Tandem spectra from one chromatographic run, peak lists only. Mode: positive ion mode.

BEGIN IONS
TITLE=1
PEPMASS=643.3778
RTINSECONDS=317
133.085 100
89.058 97
177.111 79
124.080 61
166.089 52
210.113 44
144.076 42
221.136 40
146.092 37
80.052 29
155.097 27
102.066 26
87.043 23
188.102 21
73.025 21
168.103 20
131.073 18
219.117 17
288.912 16
229.087 14
279.817 14
240.109 13
END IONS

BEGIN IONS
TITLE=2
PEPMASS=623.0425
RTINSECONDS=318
540.007 100
558.017 35
89.059 32
477.988 30
133.085 26
475.994 19
393.974 19
73.029 14
102.067 13
455.988 13
124.080 12
177.110 12
351.960 10
413.976 9
541.008 8
144.077 8
331.957 7
80.054 7
188.103 7
457.980 7
166.089 7
415.971 6
END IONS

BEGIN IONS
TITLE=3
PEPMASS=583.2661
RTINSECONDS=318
297.124 100
89.059 29
298.127 23
177.113 20
124.081 20
299.137 16
188.104 13
80.055 11
166.093 10
253.133 10
73.029 9
102.066 8
464.251 7
309.191 7
437.237 7
90.065 7
277.094 7
133.088 6
510.226 6
134.087 6
222.141 6
144.076 6
END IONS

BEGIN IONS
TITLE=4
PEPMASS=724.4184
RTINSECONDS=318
133.085 100
89.060 42
177.112 38
124.081 28
144.076 25
102.067 25
221.136 24
210.118 23
232.128 22
166.089 21
80.055 21
146.096 21
188.102 19
199.124 16
168.105 13
254.142 11
212.135 10
190.121 10
149.024 9
87.044 8
155.101 8
191.770 8
END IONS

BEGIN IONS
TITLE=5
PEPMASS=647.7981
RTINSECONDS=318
133.085 100
177.112 69
89.059 43
124.080 42
188.103 38
144.076 27
146.092 26
210.117 20
235.794 18
221.137 17
166.088 15
131.072 15
168.106 15
265.165 14
207.788 13
199.125 13
155.097 12
80.054 12
102.066 10
117.091 10
265.149 10
190.119 9
END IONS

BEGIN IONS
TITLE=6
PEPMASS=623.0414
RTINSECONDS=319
540.007 100
623.033 86
477.990 35
558.017 26
455.986 18
133.085 17
393.970 16
475.992 16
415.972 12
413.977 11
89.059 11
541.008 9
124.080 9
73.028 8
331.954 7
353.957 6
351.959 5
457.991 5
102.068 5
87.044 4
478.988 4
188.102 4
END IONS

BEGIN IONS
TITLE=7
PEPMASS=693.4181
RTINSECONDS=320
133.086 100
146.093 41
177.110 36
89.059 32
124.080 29
166.090 29
221.137 28
168.106 26
188.101 24
80.053 17
102.067 15
232.134 14
210.117 13
199.126 11
190.120 10
243.153 9
117.090 9
441.244 8
459.284 7
155.100 7
276.158 7
144.077 7
END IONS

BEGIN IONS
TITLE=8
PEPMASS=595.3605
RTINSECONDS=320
180.103 100
89.059 51
133.086 35
303.170 34
102.067 27
73.028 23
124.079 14
181.104 13
146.093 12
304.176 12
437.238 10
80.055 9
251.083 8
343.165 8
166.086 8
469.250 7
188.102 7
177.112 7
232.973 7
240.112 7
481.262 6
191.044 6
END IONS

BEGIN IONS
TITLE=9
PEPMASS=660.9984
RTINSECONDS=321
133.085 100
124.080 61
177.112 58
89.059 56
146.094 42
102.067 35
221.137 35
144.077 33
188.103 33
155.098 30
168.107 26
190.121 25
166.089 20
80.054 17
232.132 17
73.028 15
87.043 15
193.110 14
210.116 14
243.149 11
137.062 11
186.115 9
END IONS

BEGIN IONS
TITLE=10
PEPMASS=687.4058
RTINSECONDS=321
133.085 100
146.093 47
177.112 47
124.082 36
89.059 28
102.068 18
221.140 17
144.078 16
155.099 15
166.088 13
168.108 12
73.027 12
190.121 11
199.124 11
188.101 10
210.118 9
117.089 9
685.355 8
80.054 8
192.109 7
265.145 7
134.090 7
END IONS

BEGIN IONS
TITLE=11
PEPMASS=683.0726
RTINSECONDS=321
133.085 100
177.110 60
124.080 54
89.059 44
102.068 34
146.092 22
199.123 21
87.043 19
265.166 19
117.089 16
155.099 16
221.139 16
188.104 14
166.091 14
80.054 13
144.078 12
232.133 12
168.103 10
206.115 9
210.114 9
235.792 8
237.139 8
END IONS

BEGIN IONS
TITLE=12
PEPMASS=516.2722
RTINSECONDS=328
465.252 100
429.229 35
447.240 34
466.256 23
449.247 10
448.247 10
430.238 8
493.245 7
431.243 7
467.251 5
444.204 4
485.260 4
464.288 4
468.257 4
336.837 4
285.135 3
510.257 3
END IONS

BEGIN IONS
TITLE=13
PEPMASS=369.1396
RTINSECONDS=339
145.027 100
177.054 71
117.033 32
161.060 28
253.085 23
149.059 19
146.033 12
136.051 11
137.059 10
285.113 10
89.038 10
178.057 10
225.093 8
221.062 7
145.101 6
193.064 5
58.960 5
210.067 4
162.063 4
118.034 4
254.091 4
175.076 3
END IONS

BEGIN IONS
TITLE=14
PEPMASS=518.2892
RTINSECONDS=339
465.254 100
447.244 86
429.233 49
448.247 31
466.253 25
430.239 16
431.249 15
449.254 12
432.246 11
411.221 10
413.237 7
467.266 6
487.191 5
121.101 5
474.237 4
243.181 4
330.084 4
207.069 4
364.830 4
END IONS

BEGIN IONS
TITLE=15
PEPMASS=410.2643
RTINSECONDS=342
355.267 100
309.234 98
340.071 84
END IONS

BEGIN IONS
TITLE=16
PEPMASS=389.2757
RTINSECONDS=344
147.117 100
145.101 64
325.252 53
159.116 28
199.147 25
119.085 22
157.100 19
105.070 19
307.242 19
213.165 19
171.117 18
211.148 17
121.100 16
185.131 16
326.253 16
133.100 15
335.240 15
353.245 14
197.132 14
201.162 14
143.085 13
161.131 13
END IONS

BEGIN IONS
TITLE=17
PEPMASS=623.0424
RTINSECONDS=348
540.007 100
477.986 31
558.017 27
393.969 17
475.995 17
455.986 15
415.973 12
413.974 10
541.007 9
331.957 6
289.943 6
291.938 6
351.960 5
478.986 5
END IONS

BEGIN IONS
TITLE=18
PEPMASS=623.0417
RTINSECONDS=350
540.008 100
477.990 40
558.018 38
475.994 25
455.987 19
393.971 19
415.972 14
331.953 13
541.007 13
351.965 7
269.937 6
395.963 6
413.973 6
289.941 5
457.988 5
END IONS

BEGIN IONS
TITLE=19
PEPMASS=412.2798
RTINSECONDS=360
357.278 100
355.262 23
358.282 20
337.252 12
147.117 12
135.118 10
221.151 9
163.146 9
195.138 9
339.265 8
247.167 7
243.213 7
121.099 7
161.131 7
262.190 6
181.127 6
373.274 6
175.145 6
199.146 6
311.015 5
201.163 5
242.907 5
END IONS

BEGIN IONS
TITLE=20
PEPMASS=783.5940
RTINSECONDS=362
357.278 100
358.284 25
355.265 20
373.274 10
339.268 8
340.265 5
END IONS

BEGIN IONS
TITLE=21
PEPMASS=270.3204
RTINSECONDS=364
186.221 100
187.224 22
102.128 10
140.913 9
180.923 8
265.159 7
56.965 7
202.863 6
END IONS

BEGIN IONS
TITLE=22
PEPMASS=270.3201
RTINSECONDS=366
186.222 100
102.127 19
114.917 10
84.959 9
152.895 8
187.219 8
END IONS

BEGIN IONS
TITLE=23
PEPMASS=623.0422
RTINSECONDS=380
540.005 100
477.988 37
558.016 26
393.968 20
415.973 17
475.997 17
455.983 14
413.977 13
331.955 12
541.013 10
351.961 5
289.942 4
329.954 4
END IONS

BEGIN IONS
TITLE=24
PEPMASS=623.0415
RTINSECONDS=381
540.007 100
477.988 46
558.017 39
475.994 22
393.970 21
455.987 17
415.971 16
413.978 14
541.009 11
457.983 11
351.961 9
331.953 8
559.023 7
478.981 6
289.940 6
287.945 5
END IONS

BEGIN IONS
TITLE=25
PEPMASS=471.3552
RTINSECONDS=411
189.163 100
317.213 91
235.168 84
135.117 73
175.147 61
217.159 51
149.096 46
123.116 45
121.100 44
271.205 38
109.100 38
253.196 29
407.335 24
177.164 24
161.133 23
149.135 23
199.149 22
119.086 22
107.086 22
291.193 21
133.101 19
191.180 19
END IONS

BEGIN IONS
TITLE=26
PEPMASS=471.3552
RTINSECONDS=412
317.209 100
235.169 89
263.164 72
189.163 64
149.098 52
95.085 52
217.157 47
121.100 45
135.119 43
271.209 39
133.100 37
407.327 37
123.117 34
191.179 30
175.147 27
425.347 26
454.341 26
109.101 24
190.165 24
215.184 22
236.177 21
318.209 20
END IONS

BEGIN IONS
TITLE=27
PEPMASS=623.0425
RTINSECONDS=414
540.007 100
477.991 37
558.021 32
475.993 30
393.969 19
415.972 14
541.006 14
455.992 14
413.975 10
331.954 8
351.963 8
457.984 7
478.981 5
333.952 5
602.037 5
END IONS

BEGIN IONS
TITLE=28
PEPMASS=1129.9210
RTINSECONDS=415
359.294 100
360.299 26
753.601 11
341.284 6
754.607 5
735.596 5
361.300 4
736.594 3
END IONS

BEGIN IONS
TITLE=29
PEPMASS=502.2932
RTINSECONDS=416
451.273 100
433.261 74
415.252 60
452.277 31
397.242 21
434.264 19
416.255 15
453.282 5
398.244 4
469.281 3
435.271 3
END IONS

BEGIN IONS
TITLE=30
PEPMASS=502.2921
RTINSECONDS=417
451.274 100
433.263 97
415.252 66
452.279 31
434.266 28
397.238 27
416.258 17
398.246 7
453.275 7
469.286 5
END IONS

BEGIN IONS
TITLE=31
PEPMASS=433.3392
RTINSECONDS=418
273.219 100
255.208 88
161.132 34
179.034 16
256.215 14
173.132 12
123.116 12
113.060 12
159.120 12
121.101 11
257.221 11
145.101 10
200.155 10
95.086 9
415.325 9
147.118 8
75.045 8
415.263 8
85.064 8
107.086 7
95.049 7
199.149 6
END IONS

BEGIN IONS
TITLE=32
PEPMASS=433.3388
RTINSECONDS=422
255.211 100
273.221 54
161.132 28
147.116 22
274.223 19
256.213 18
173.131 14
159.118 10
415.321 8
121.099 7
145.100 7
119.085 6
105.070 6
148.121 6
107.086 6
113.060 5
187.147 5
135.118 4
431.250 4
257.219 4
133.100 4
199.148 3
END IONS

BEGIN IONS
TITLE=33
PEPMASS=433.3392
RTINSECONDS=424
255.210 100
273.221 70
256.214 22
161.132 21
147.117 16
415.320 14
274.224 13
159.116 12
173.131 10
162.138 9
357.279 8
413.229 8
414.245 7
145.101 6
431.241 6
107.085 6
95.086 6
105.067 5
358.281 5
123.080 5
160.119 5
81.071 5
END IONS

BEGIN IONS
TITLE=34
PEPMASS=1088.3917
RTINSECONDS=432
644.013 100
467.346 33
645.015 12
468.352 9
155.064 6
720.259 5
582.887 5
END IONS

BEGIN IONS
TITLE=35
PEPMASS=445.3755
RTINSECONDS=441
165.090 100
166.092 23
137.098 13
443.336 6
109.098 5
138.098 5
221.084 4
205.927 4
443.267 4
END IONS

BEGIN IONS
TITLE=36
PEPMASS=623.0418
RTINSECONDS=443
540.006 100
558.018 45
477.988 36
475.988 27
393.969 22
455.985 20
541.008 14
415.972 14
331.956 12
351.960 11
457.986 11
413.976 7
333.950 6
125.991 6
391.979 5
END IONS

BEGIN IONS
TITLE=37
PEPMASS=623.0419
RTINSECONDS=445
540.007 100
558.016 39
477.989 34
475.993 24
455.991 13
415.976 12
393.972 11
351.960 8
413.975 8
541.012 7
478.991 5
373.957 5
END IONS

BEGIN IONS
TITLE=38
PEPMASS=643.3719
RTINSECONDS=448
413.265 100
643.363 72
414.269 28
253.083 12
413.315 7
304.921 6
254.088 6
431.281 5
END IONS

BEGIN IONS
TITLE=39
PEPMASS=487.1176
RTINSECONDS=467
485.112 100
485.360 89
END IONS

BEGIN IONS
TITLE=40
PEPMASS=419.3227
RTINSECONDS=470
165.091 100
137.095 16
166.094 12
END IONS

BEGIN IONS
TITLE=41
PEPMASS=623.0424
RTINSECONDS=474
540.005 100
477.990 29
558.018 27
475.995 26
393.969 20
455.992 19
415.969 18
541.013 11
413.982 9
331.957 7
351.961 6
478.991 5
125.991 5
END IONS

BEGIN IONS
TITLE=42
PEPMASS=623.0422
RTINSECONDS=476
540.006 100
477.990 36
558.015 26
475.996 22
455.985 15
393.970 14
413.977 10
415.975 9
457.979 8
351.960 8
331.958 7
353.957 6
541.006 6
291.935 5
559.023 4
248.982 4
289.939 4
END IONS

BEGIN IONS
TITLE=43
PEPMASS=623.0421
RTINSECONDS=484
540.005 100
477.990 30
395.256 26
558.017 25
393.971 23
455.985 21
415.972 15
475.990 14
541.011 12
413.972 9
331.953 8
396.259 7
457.986 5
373.969 5
353.955 5
291.942 5
351.955 4
333.952 4
456.988 4
END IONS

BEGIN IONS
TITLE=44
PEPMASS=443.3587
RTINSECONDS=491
149.096 100
121.101 11
150.098 10
165.092 5
131.093 4
81.069 3
END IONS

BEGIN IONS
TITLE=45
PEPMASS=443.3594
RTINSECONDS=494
149.096 100
150.099 18
165.091 13
121.100 4
109.102 3
END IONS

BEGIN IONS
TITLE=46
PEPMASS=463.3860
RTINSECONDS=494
149.095 100
165.091 76
205.122 17
150.099 14
191.105 13
203.106 11
166.094 11
177.091 9
219.137 9
175.112 7
427.354 6
189.093 6
121.101 6
97.100 6
231.139 5
83.085 5
189.129 5
233.158 5
163.110 5
109.101 5
69.070 4
247.172 3
END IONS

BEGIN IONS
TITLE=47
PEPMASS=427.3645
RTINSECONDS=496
165.091 100
149.096 22
177.087 12
205.123 10
201.130 10
109.100 10
69.069 9
199.112 9
137.096 8
177.129 8
191.110 8
121.101 8
107.088 7
275.201 7
123.042 7
179.109 6
219.142 6
175.109 5
END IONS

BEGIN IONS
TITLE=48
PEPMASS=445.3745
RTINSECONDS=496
149.096 100
150.101 14
165.093 12
191.107 7
121.101 5
205.119 5
219.141 4
177.086 3
163.108 3
END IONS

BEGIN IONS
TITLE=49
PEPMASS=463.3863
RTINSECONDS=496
149.096 100
165.091 81
205.123 18
427.356 12
191.109 9
150.100 9
166.094 8
163.110 7
177.088 6
189.090 6
137.095 5
399.327 4
275.200 4
109.101 4
216.150 4
175.113 4
217.120 4
203.141 4
69.069 3
233.154 3
295.147 3
428.352 3
END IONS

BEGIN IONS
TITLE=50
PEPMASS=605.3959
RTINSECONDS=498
357.280 100
358.283 22
221.153 15
185.099 11
215.179 9
339.267 7
161.132 7
247.168 7
149.129 6
175.148 6
359.283 6
311.276 6
243.207 5
193.123 5
209.154 4
203.180 4
275.210 4
541.366 4
135.119 4
321.256 4
181.121 4
133.102 4
END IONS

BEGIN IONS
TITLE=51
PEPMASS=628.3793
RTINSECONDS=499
397.272 100
398.274 30
253.082 28
628.371 23
254.086 6
123.042 4
380.259 4
271.095 3
END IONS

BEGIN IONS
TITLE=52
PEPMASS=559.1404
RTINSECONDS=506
559.133 100
287.005 5
301.057 4
300.060 3
207.036 3
181.081 3
357.072 2
95.087 2
225.063 2
80.947 2
356.059 2
285.011 2
556.683 2
216.926 2
END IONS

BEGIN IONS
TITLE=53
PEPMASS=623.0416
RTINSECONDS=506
540.008 100
558.018 38
477.989 29
413.975 15
455.990 14
475.995 13
393.976 11
415.971 9
541.011 9
457.983 7
331.950 5
291.941 5
351.953 5
269.934 5
END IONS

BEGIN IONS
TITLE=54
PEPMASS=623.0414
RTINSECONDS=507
623.033 100
540.007 88
477.989 37
558.018 29
475.994 19
393.970 16
455.991 15
415.972 10
331.954 10
413.979 10
541.006 9
457.983 6
353.957 5
351.956 5
125.990 4
END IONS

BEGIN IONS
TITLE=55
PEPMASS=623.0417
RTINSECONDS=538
623.033 100
540.006 96
477.988 33
558.018 27
393.971 18
455.989 14
475.997 13
415.970 10
541.004 9
351.961 6
373.963 6
413.976 6
331.955 5
478.989 5
333.947 5
620.917 4
292.927 4
END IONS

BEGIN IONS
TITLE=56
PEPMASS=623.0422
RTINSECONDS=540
540.006 100
477.990 35
455.988 31
558.015 28
393.971 17
541.007 16
475.990 16
413.975 12
415.973 12
355.067 9
559.014 7
331.955 7
351.961 6
457.981 5
END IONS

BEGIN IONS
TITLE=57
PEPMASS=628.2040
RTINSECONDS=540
355.069 100
223.061 38
299.062 26
356.068 24
359.026 22
285.007 22
281.052 15
357.062 13
225.041 12
361.025 11
224.063 10
300.059 10
286.009 10
207.035 9
287.012 9
360.037 9
297.081 8
429.091 8
371.097 7
167.055 7
341.011 7
373.103 6
END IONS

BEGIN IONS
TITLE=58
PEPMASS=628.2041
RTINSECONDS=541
355.070 100
223.065 50
73.047 48
357.071 38
299.061 37
285.010 33
356.071 29
225.042 25
371.096 19
281.055 17
341.021 12
300.058 12
358.070 11
149.046 10
429.090 10
373.084 9
158.957 8
331.103 8
359.027 8
END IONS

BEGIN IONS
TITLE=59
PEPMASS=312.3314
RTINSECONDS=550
312.327 100
88.076 21
102.091 18
130.124 10
184.889 9
74.060 7
93.069 7
172.169 7
116.107 6
83.082 6
121.103 5
81.070 5
141.125 5
END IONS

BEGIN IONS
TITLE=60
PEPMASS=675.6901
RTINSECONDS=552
338.341 100
339.344 27
321.313 25
303.305 11
97.101 10
322.319 10
111.117 6
198.186 6
170.153 6
149.134 5
114.090 5
123.117 5
254.246 5
125.134 4
219.211 4
95.084 4
268.268 3
142.124 3
135.115 3
209.187 3
END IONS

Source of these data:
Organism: Homo sapiens
MS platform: maXis
Preparation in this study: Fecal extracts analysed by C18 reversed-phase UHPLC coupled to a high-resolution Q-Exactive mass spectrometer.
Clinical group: ulcerative colitis
Material: feces
Project: IBD Severity Part 2 Human Samples
Tags: Human, IBD, Fecal, Serum
